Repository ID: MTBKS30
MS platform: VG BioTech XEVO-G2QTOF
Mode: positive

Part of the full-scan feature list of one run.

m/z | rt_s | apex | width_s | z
97.028 | 255 | 3.5e2 | 4 | -
521.379 | 255 | 2.3e2 | 5 | -
125.096 | 255 | 2.2e2 | 12 | -
578.199 | 255 | 2.0e2 | 3 | -
155.106 | 255 | 1.9e2 | 19 | -
503.252 | 255 | 1.9e2 | 14 | -
590.278 | 256 | 6.9e2 | 9 | -
1006.502 | 256 | 6.0e2 | 3 | -
457.284 | 256 | 3.5e2 | 9 | -
163.038 | 256 | 3.4e2 | 15 | -
168.067 | 256 | 2.4e2 | 5 | -
590.288 | 257 | 7.2e2 | 11 | 1
584.226 | 257 | 7.0e2 | 5 | -
121.064 | 257 | 2.4e2 | 19 | -
672.265 | 257 | 1.8e2 | 6 | -
127.110 | 257 | 1.3e2 | 9 | -
485.250 | 258 | 5.2e2 | 6 | -
467.229 | 258 | 4.0e2 | 6 | -
510.215 | 258 | 2.6e2 | 7 | -
110.017 | 258 | 2.1e2 | 7 | -
147.044 | 258 | 2.0e2 | 10 | -
431.218 | 258 | 1.6e2 | 13 | -
440.246 | 258 | 1.5e2 | 6 | -
611.303 | 259 | 6.1e2 | 10 | -
109.102 | 259 | 2.3e2 | 5 | -
578.188 | 259 | 2.0e2 | 7 | -
567.230 | 261 | 6.3e2 | 9 | 1
329.249 | 261 | 2.5e2 | 5 | -
459.313 | 261 | 2.4e2 | 8 | -
123.079 | 261 | 2.2e2 | 5 | -
555.364 | 261 | 2.1e2 | 8 | -
624.285 | 262 | 7.0e2 | 8 | -
441.287 | 262 | 6.7e2 | 14 | -
451.248 | 262 | 5.9e2 | 9 | -
195.067 | 262 | 5.9e2 | 5 | -
339.109 | 262 | 3.9e2 | 9 | -
377.318 | 262 | 3.0e2 | 6 | -
393.315 | 262 | 2.7e2 | 6 | -
145.100 | 262 | 2.4e2 | 8 | -
425.162 | 262 | 2.3e2 | 7 | -
987.489 | 262 | 2.2e2 | 6 | -
128.947 | 262 | 1.5e2 | 8 | -
315.155 | 262 | 1.5e2 | 8 | -
191.143 | 263 | 7.8e2 | 12 | -
330.131 | 263 | 7.6e2 | 5 | -
133.101 | 263 | 5.9e2 | 4 | -
344.150 | 263 | 5.9e2 | 7 | -
339.115 | 263 | 3.4e2 | 10 | -
141.091 | 263 | 3.2e2 | 14 | -
459.294 | 263 | 2.7e2 | 5 | -
285.189 | 263 | 2.1e2 | 5 | -
573.375 | 263 | 1.5e2 | 5 | -
95.085 | 263 | 1.4e2 | 6 | -
544.219 | 264 | 5.3e2 | 4 | -
601.231 | 264 | 3.6e2 | 4 | -
593.190 | 264 | 3.5e2 | 5 | -
483.235 | 264 | 3.5e2 | 10 | -
231.051 | 264 | 3.0e2 | 5 | -
735.315 | 264 | 2.0e2 | 9 | -
123.117 | 264 | 2.0e2 | 13 | -
599.210 | 264 | 1.4e2 | 7 | -
595.164 | 265 | 3.9e2 | 5 | -
449.218 | 265 | 3.5e2 | 7 | -
203.180 | 265 | 3.0e2 | 7 | -
737.322 | 265 | 2.7e2 | 3 | -
456.287 | 265 | 2.4e2 | 3 | -
441.309 | 265 | 2.1e2 | 9 | -
753.344 | 265 | 2.1e2 | 9 | -
503.241 | 265 | 2.0e2 | 8 | -
202.167 | 265 | 1.7e2 | 3 | -
435.245 | 265 | 1.6e2 | 10 | -
251.140 | 265 | 1.5e2 | 10 | -
707.369 | 265 | 1.4e2 | 5 | -
423.291 | 265 | 4.1e2 | 4 | -
340.195 | 265 | 3.7e2 | 4 | -
358.206 | 265 | 2.8e2 | 6 | -
411.322 | 265 | 2.0e2 | 10 | -
325.099 | 265 | 1.6e2 | 20 | -
233.152 | 266 | 3.6e2 | 3 | -
368.162 | 266 | 3.1e2 | 4 | -
737.342 | 266 | 2.6e2 | 4 | -
471.270 | 266 | 2.4e2 | 8 | -
887.440 | 266 | 2.0e2 | 4 | 1
217.087 | 266 | 1.6e2 | 4 | -
303.046 | 266 | 1.4e2 | 4 | -
169.083 | 266 | 5.3e2 | 7 | -
455.278 | 266 | 3.9e2 | 2 | -
158.003 | 266 | 3.2e2 | 7 | -
147.115 | 266 | 3.0e2 | 6 | -
887.405 | 266 | 1.7e2 | 3 | -
423.281 | 266 | 1.6e2 | 6 | -
613.204 | 266 | 1.3e2 | 2 | -
605.272 | 266 | 2.8e2 | 4 | -
169.977 | 266 | 2.3e2 | 32 | -
161.132 | 266 | 2.0e2 | 19 | -
615.227 | 266 | 1.7e2 | 1 | -
437.277 | 266 | 1.7e2 | 6 | -
754.326 | 266 | 1.3e2 | 3 | -
440.256 | 266 | 4.8e2 | 3 | -
253.181 | 266 | 4.7e2 | 4 | -
